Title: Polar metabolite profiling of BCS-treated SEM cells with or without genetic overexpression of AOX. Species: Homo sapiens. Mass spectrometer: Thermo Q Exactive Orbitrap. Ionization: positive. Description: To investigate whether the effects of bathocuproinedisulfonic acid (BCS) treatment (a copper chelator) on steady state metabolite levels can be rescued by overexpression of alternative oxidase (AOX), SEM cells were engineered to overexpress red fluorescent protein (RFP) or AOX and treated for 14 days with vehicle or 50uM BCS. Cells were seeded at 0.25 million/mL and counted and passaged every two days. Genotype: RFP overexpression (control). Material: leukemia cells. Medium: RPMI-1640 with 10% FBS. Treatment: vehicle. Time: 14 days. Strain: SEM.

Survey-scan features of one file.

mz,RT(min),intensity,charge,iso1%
161.165,6.86,6.0e5,1,8
104.070,6.88,7.3e5,1,5
158.154,6.94,1.2e6,1,10
129.102,6.99,2.2e6,1,7
120.065,7.04,5.9e6,1,4
173.201,7.06,1.1e6,1,11
156.072,7.09,9.3e5,-,-
185.092,7.09,9.2e5,1,8
165.051,7.09,7.0e5,1,12
88.112,7.14,3.3e6,1,5
404.959,7.14,7.7e5,1,14
234.076,7.14,6.0e5,-,-
388.985,7.16,2.5e6,1,15
257.076,7.19,3.1e6,1,10
282.082,7.19,2.2e6,1,12
275.087,7.19,1.1e6,1,9
337.030,7.19,1.0e6,1,14
72.081,7.19,1.0e6,-,-
367.003,7.19,8.6e5,1,18
230.186,7.19,7.8e5,1,10
182.048,7.19,6.9e5,-,-
124.100,7.21,8.4e6,-,-
118.086,7.21,7.4e6,1,6
77.091,7.21,2.5e6,-,-
74.096,7.21,1.4e6,-,-
303.081,7.21,7.1e5,1,13
160.133,7.24,6.5e5,-,-
88.075,7.26,1.4e6,-,-
116.066,7.29,1.3e6,-,-
121.081,7.31,1.1e6,-,-
156.102,7.31,6.7e5,1,10
122.084,7.34,3.3e7,-,-
116.066,7.34,1.0e6,-,-
378.137,7.36,3.4e6,1,18
384.151,7.36,7.8e5,-,-
116.070,7.39,1.5e8,1,6
70.065,7.39,3.8e6,1,6
75.075,7.39,1.8e6,-,-
74.096,7.39,1.5e6,-,-
263.075,7.41,5.2e6,1,10
118.086,7.41,4.9e6,-,-
414.004,7.41,3.4e6,1,14
418.959,7.41,3.2e6,-,-
245.065,7.41,1.6e6,1,10
814.927,7.41,1.5e6,-,-
132.102,7.41,1.1e6,-,-
114.091,7.41,9.7e5,1,12
367.003,7.41,9.4e5,-,-
434.933,7.41,7.3e5,-,-
185.092,7.41,6.8e5,-,-
247.092,7.41,6.0e5,-,-
130.159,7.44,1.1e6,-,-
145.099,7.44,9.3e5,-,-
192.108,7.56,2.8e7,1,0
182.081,7.56,1.5e7,1,10
174.084,7.56,6.5e6,-,-
145.099,7.56,5.5e6,-,-
136.075,7.56,3.9e6,1,9
165.054,7.56,3.7e6,1,11
130.067,7.56,1.9e6,-,-
123.044,7.56,1.0e6,1,9
454.175,7.56,9.4e5,1,14
191.105,7.59,1.9e6,-,-
127.076,7.59,1.2e6,-,-
156.074,7.59,1.1e6,-,-
170.092,7.61,2.9e6,1,7
256.092,7.61,1.7e6,1,11
206.102,7.69,8.9e5,1,8
162.112,7.76,7.0e6,-,-
162.112,7.84,9.1e6,1,8
146.117,7.92,2.5e6,1,7
175.107,8.09,2.8e6,1,7
198.089,8.12,1.2e6,1,5
166.053,8.14,7.7e6,1,5
172.067,8.14,1.4e6,-,-
203.066,8.14,1.1e6,1,9
74.096,8.17,2.8e6,1,5
102.128,8.17,7.7e5,1,7
232.081,8.24,1.1e6,1,10
438.098,8.24,1.1e6,1,15
106.086,8.24,6.1e5,-,-
247.057,8.27,8.6e6,1,7
269.039,8.27,2.6e6,1,7
204.086,8.27,1.0e6,-,-
319.004,8.29,1.5e6,1,11
205.068,8.29,8.3e5,-,-
323.011,8.32,5.8e6,1,6
202.034,8.32,1.3e6,1,8
344.992,8.32,1.2e6,-,-
192.050,8.34,5.0e7,1,7
212.095,8.34,1.9e7,1,7
174.039,8.34,1.2e7,1,7
337.030,8.34,4.5e6,1,14
210.060,8.34,4.0e6,1,7
713.060,8.34,3.7e6,1,6
711.063,8.34,3.1e6,1,9
338.049,8.34,2.8e6,-,-
214.032,8.34,2.0e6,1,7
225.071,8.34,1.9e6,1,7
717.055,8.34,1.8e6,1,6
